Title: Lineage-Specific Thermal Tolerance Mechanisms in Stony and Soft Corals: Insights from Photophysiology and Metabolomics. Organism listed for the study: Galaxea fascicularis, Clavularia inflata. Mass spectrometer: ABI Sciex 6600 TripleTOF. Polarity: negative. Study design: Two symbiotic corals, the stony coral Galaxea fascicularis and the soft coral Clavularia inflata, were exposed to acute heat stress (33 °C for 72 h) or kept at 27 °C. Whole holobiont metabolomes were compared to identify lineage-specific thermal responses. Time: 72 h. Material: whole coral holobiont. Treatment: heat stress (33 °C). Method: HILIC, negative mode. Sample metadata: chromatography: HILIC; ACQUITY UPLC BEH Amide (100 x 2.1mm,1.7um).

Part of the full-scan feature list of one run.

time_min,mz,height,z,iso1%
1.70,126.002,2.0e3,-,-
1.70,83.014,1.9e3,-,-
1.71,930.604,9.5e3,-,-
1.71,267.145,4.8e3,-,-
1.72,476.275,1.1e4,1,27
1.73,970.542,9.6e3,-,-
1.73,974.585,5.4e3,-,-
1.73,1003.559,4.9e3,-,-
1.73,239.061,3.8e3,-,-
1.73,177.040,3.7e3,-,-
1.73,843.487,3.2e3,-,-
1.73,591.275,3.1e3,-,-
1.74,681.367,1.0e4,1,29
1.74,272.076,6.5e3,-,-
1.74,1047.577,4.6e3,1,63
1.74,528.295,3.1e3,-,-
1.74,578.309,2.5e3,-,-
1.75,679.369,7.5e3,1,39
1.75,700.359,6.9e3,-,-
1.75,522.278,4.9e3,-,-
1.75,344.087,4.7e3,-,-
1.75,806.599,3.9e3,-,-
1.75,180.066,3.5e3,-,-
1.75,838.672,3.1e3,-,-
1.75,985.577,3.1e3,-,-
1.75,945.531,3.0e3,-,-
1.75,758.497,2.3e3,-,-
1.76,265.109,1.8e4,1,15
1.76,956.541,1.7e4,-,-
1.76,391.210,1.1e4,-,-
1.76,554.304,1.0e4,-,-
1.76,661.352,9.8e3,1,39
1.76,521.284,9.6e3,-,-
1.76,585.211,7.3e3,1,36
1.76,724.347,6.7e3,1,51
1.76,684.269,6.6e3,-,-
1.76,822.640,6.5e3,1,47
1.76,542.269,3.1e3,-,-
1.76,1025.593,2.3e3,-,-
1.77,277.107,1.8e4,1,17
